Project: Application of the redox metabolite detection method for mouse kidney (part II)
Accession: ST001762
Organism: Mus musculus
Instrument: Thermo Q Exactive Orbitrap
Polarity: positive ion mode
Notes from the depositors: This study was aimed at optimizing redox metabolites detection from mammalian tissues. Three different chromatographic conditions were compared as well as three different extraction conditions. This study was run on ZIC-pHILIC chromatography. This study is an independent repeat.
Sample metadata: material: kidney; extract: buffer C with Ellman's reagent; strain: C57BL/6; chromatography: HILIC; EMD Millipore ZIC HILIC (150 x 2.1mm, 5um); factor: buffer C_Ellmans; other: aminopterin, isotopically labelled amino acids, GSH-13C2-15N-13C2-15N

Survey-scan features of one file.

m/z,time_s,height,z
139.042,279,7.5e4,-
74.098,279,7.0e4,-
281.099,279,6.9e4,-
285.144,279,6.6e4,-
182.030,281,4.5e5,-
134.027,281,2.2e5,-
250.111,281,2.0e5,-
346.222,281,1.9e5,-
412.164,281,1.7e5,-
138.055,281,1.5e5,-
782.962,281,1.2e5,-
210.134,281,7.8e4,-
129.066,281,6.5e4,-
233.174,281,6.1e4,-
544.458,282,3.8e5,-
240.134,282,1.4e5,-
371.316,282,9.5e4,-
89.060,282,6.9e4,-
267.134,282,6.8e4,-
166.073,283,7.2e5,-
164.038,283,1.2e5,-
128.071,283,8.9e4,-
200.092,283,6.6e4,-
532.385,283,6.4e4,-
86.060,285,1.0e5,-
285.155,286,5.1e5,-
457.222,286,3.0e5,1
115.063,286,2.4e5,-
166.078,286,2.2e5,-
146.081,286,1.9e5,-
175.108,286,1.9e5,-
159.149,286,1.3e5,-
227.125,286,1.2e5,-
344.207,286,1.1e5,-
192.102,286,1.0e5,-
185.165,286,1.0e5,-
187.108,286,1.0e5,-
168.011,286,8.5e4,-
414.199,286,8.5e4,-
102.091,286,8.2e4,-
466.908,286,7.7e4,-
85.028,286,6.5e4,-
350.327,286,6.1e4,-
226.082,288,8.7e5,-
382.034,288,4.4e5,1
837.919,288,2.4e5,-
194.085,288,2.3e5,-
245.149,288,2.1e5,-
242.222,288,1.8e5,-
112.051,288,1.3e5,-
236.113,288,1.2e5,-
251.000,288,1.2e5,-
116.053,288,1.0e5,-
380.241,288,9.9e4,-
748.994,288,9.5e4,-
482.361,288,8.3e4,-
208.191,288,7.9e4,-
250.086,288,7.7e4,-
731.606,288,6.6e4,-
434.146,289,1.9e5,-
214.091,289,1.5e5,-
183.078,289,1.2e5,-
214.180,289,1.2e5,-
904.830,289,1.0e5,-
415.042,289,9.2e4,-
408.972,289,8.7e4,-
313.176,289,8.5e4,-
386.990,289,8.0e4,-
354.285,289,7.9e4,-
383.148,289,7.4e4,-
562.059,291,3.8e5,1
146.118,291,2.9e5,-
519.115,291,1.6e5,-
156.066,291,1.5e5,-
438.093,291,1.2e5,-
497.133,291,8.2e4,-
366.077,291,7.0e4,-
241.154,292,5.5e5,1
298.114,292,4.2e5,-
663.032,292,1.5e5,-
120.085,292,1.0e5,-
804.944,292,8.6e4,-
671.017,292,7.1e4,-
145.985,292,6.9e4,-
131.162,292,6.9e4,-
915.088,292,6.5e4,-
181.053,294,2.5e5,-
167.083,294,2.1e5,-
206.066,294,1.8e5,-
142.069,294,1.5e5,-
234.077,294,1.4e5,-
283.129,294,1.3e5,-
302.171,294,1.0e5,-
174.076,294,9.9e4,-
278.117,294,9.4e4,-
317.149,294,8.3e4,-
336.311,294,6.3e4,-
318.191,295,4.5e5,-
175.111,295,4.0e5,-
205.097,295,3.9e5,-
